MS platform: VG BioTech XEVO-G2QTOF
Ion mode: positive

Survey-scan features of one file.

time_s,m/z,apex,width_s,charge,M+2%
385,102.033,1.7e2,4,-,-
385,517.252,1.7e2,1,-,-
385,153.126,2.6e2,3,-,-
385,715.327,2.0e2,2,-,-
385,712.254,1.8e2,1,-,-
385,609.168,1.8e2,5,-,-
385,566.204,1.5e2,2,-,-
385,94.044,1.4e2,4,-,-
385,483.196,1.2e2,5,-,-
386,307.168,3.9e2,4,-,-
386,276.626,2.7e2,2,2,-
386,499.240,2.5e2,2,-,-
386,184.985,2.1e2,2,-,-
386,482.228,1.6e2,2,-,-
386,224.167,1.2e2,2,-,-
386,673.305,2.6e2,3,1,-
386,711.263,2.2e2,4,-,-
386,125.061,2.1e2,4,-,-
386,139.985,1.4e2,2,-,-
386,276.620,3.6e2,4,-,-
386,470.211,2.9e2,3,-,-
386,616.293,2.8e2,4,1,-
386,689.297,2.7e2,6,-,-
386,355.111,1.3e2,6,-,-
388,536.247,2.9e2,4,-,-
388,517.233,2.7e2,3,1,-
388,90.506,2.0e2,3,-,-
388,580.319,1.4e2,5,-,-
388,147.926,1.3e2,5,-,-
388,171.150,1.2e2,4,-,-
388,555.246,3.6e2,1,-,-
389,530.182,1.7e2,4,-,-
389,691.373,1.5e2,1,-,-
389,648.198,1.4e2,3,-,-
389,554.262,3.2e2,3,-,-
389,555.186,1.2e2,3,-,-
389,527.183,1.2e2,6,-,-
390,590.219,1.9e2,3,-,-
390,619.302,1.6e2,2,-,-
390,623.204,2.2e2,3,-,-
390,450.107,1.4e2,2,-,-
390,619.321,1.2e2,2,-,-
390,197.151,1.2e2,2,-,-
390,186.957,2.5e2,3,-,-
390,111.519,1.4e2,3,-,-
390,182.986,1.2e2,2,-,-
391,184.986,2.3e2,3,-,-
391,618.310,3.9e2,2,-,-
391,529.175,1.9e2,2,-,-
391,709.366,1.4e2,3,-,-
391,509.188,1.3e2,3,-,-
391,153.128,2.8e2,4,-,-
391,355.103,1.7e2,4,-,-
391,110.019,3.1e2,3,-,-
391,153.123,2.1e2,2,-,-
391,525.261,2.0e2,1,-,-
391,139.986,1.8e2,2,-,-
391,618.321,1.8e2,4,-,-
391,165.985,1.6e2,3,-,-
391,449.326,3.8e2,2,1,-
391,609.162,1.7e2,2,-,-
391,541.221,1.4e2,3,-,-
391,185.156,1.4e2,1,-,-
392,566.226,1.6e2,2,-,-
392,184.982,1.4e2,3,-,-
392,293.209,1.4e2,8,-,-
392,186.949,1.3e2,2,-,-
392,149.929,1.7e2,5,-,-
392,99.080,1.4e2,1,-,-
392,223.986,1.2e2,2,-,-
392,111.520,2.4e2,3,-,-
392,147.931,2.0e2,1,-,-
392,565.215,3.4e2,4,-,-
392,169.976,2.5e2,4,-,-
392,148.059,1.3e2,5,-,-
392,277.216,2.2e2,2,-,-
393,674.232,1.9e2,2,-,-
393,130.963,2.9e2,2,-,-
393,251.139,1.5e2,4,-,-
393,158.002,1.5e2,3,-,-
393,620.320,3.5e2,2,1,-
393,139.988,3.1e2,1,-,-
393,130.966,2.7e2,4,-,-
393,90.505,2.0e2,4,-,-
393,171.996,1.8e2,1,-,-
393,112.520,1.8e2,2,-,-
393,525.277,1.6e2,2,-,-
393,609.181,1.3e2,2,-,-
393,188.959,1.3e2,2,-,-
393,164.040,1.3e2,2,-,-
393,139.112,1.3e2,4,-,-
393,618.301,1.8e2,1,-,-
394,113.017,2.1e2,2,-,-
394,184.982,2.0e2,1,-,-
394,648.211,1.5e2,2,-,-
394,199.990,1.2e2,2,-,-
394,449.108,4.2e2,5,-,-
394,94.044,1.6e2,2,-,-
394,182.961,1.4e2,3,-,-
394,185.153,1.4e2,3,-,-
394,241.179,1.2e2,4,-,-
394,186.981,1.7e2,2,-,-
394,623.175,1.7e2,3,-,-
394,197.152,1.4e2,11,-,-
394,707.372,1.4e2,1,-,-
395,111.519,2.1e2,3,-,-
395,171.134,1.5e2,2,-,-
395,609.167,1.3e2,2,-,-
395,158.006,1.6e2,4,-,-
396,496.199,1.6e2,6,-,-
396,1021.375,4.0e2,5,-,-
396,556.261,3.5e2,5,-,-
396,325.594,3.5e2,5,-,-
396,550.175,1.6e2,5,-,-
396,648.228,1.3e2,8,-,-
396,836.432,1.3e2,5,-,-
396,431.186,1.2e2,6,-,-
398,449.211,3.8e2,5,-,-
398,530.190,3.4e2,6,-,-
398,530.219,3.2e2,4,1,-
398,491.167,2.6e2,5,-,-
398,334.584,1.7e2,6,-,-
398,253.179,1.4e2,8,-,-
398,287.601,1.4e2,6,-,-
398,449.323,1.4e2,4,-,-
398,546.156,1.3e2,4,-,-
399,326.083,2.3e2,7,-,-
399,568.232,2.1e2,5,-,-
399,569.222,1.7e2,5,-,-
399,190.955,1.2e2,5,-,-
399,837.438,1.2e2,4,-,-
400,529.224,4.0e2,6,-,-
400,332.085,3.3e2,4,-,-
400,568.216,2.2e2,7,-,-
401,333.587,2.3e2,6,-,-
401,142.122,1.4e2,10,-,-
401,139.986,1.6e2,5,-,-
401,192.139,1.3e2,2,-,-
401,293.214,1.7e2,2,-,-
401,111.519,1.5e2,3,-,-
401,623.205,1.2e2,4,-,-
402,203.179,1.3e2,3,-,-
403,199.168,1.1e2,10,-,-
403,128.950,1.7e2,2,-,-
403,186.957,1.6e2,4,-,-
403,90.509,1.6e2,3,-,-
403,511.203,2.0e2,2,-,-
403,185.151,1.3e2,2,-,-
403,163.035,3.1e2,3,-,-
403,102.033,1.7e2,1,-,-
403,253.182,1.7e2,2,-,-
404,650.325,2.0e2,3,-,-
404,112.520,1.3e2,4,-,-
404,355.096,1.5e2,4,-,-
404,586.284,2.1e2,6,-,-
404,147.926,1.4e2,3,-,-
404,580.192,1.4e2,2,-,-
404,503.222,1.3e2,5,-,-
404,90.500,1.3e2,5,-,-
404,450.109,1.2e2,1,-,-
405,91.501,1.8e2,1,-,-
405,495.196,4.5e2,1,1,-
405,540.233,2.7e2,3,-,-
405,557.252,1.5e2,5,-,-
405,156.990,1.2e2,10,-,-
405,542.224,3.0e2,3,1,-
405,523.203,1.8e2,2,-,-
407,510.191,2.3e2,3,-,-
407,182.985,1.6e2,3,-,-
407,94.044,1.4e2,3,-,-
407,579.182,4.0e2,5,-,-
408,586.304,1.6e2,4,-,-
408,586.273,1.2e2,2,-,-
408,169.978,1.7e2,4,-,-
408,293.211,1.7e2,1,-,-
408,158.004,1.4e2,5,-,-
408,224.164,1.3e2,4,-,-
408,149.929,1.5e2,6,-,-
408,147.933,1.2e2,1,-,-
408,199.990,1.5e2,4,-,-
408,528.206,1.5e2,5,-,-
408,148.059,1.4e2,4,-,-
409,186.980,1.5e2,2,-,-
409,112.521,1.4e2,3,-,-
409,139.989,1.9e2,2,-,-
409,147.929,1.8e2,7,-,-
409,355.102,1.4e2,4,-,-
409,153.124,1.4e2,1,-,-
409,228.188,1.2e2,1,-,-
409,541.206,1.2e2,2,-,-
409,449.101,2.5e2,3,-,-
409,519.213,2.0e2,1,-,-
409,151.036,1.3e2,1,-,-
410,142.124,1.5e2,1,-,-
410,558.269,1.3e2,3,-,-
410,223.987,1.1e2,3,-,-
410,111.521,2.8e2,2,-,-
410,149.932,1.2e2,2,-,-
410,648.194,1.2e2,3,-,-
410,190.960,1.3e2,3,-,-
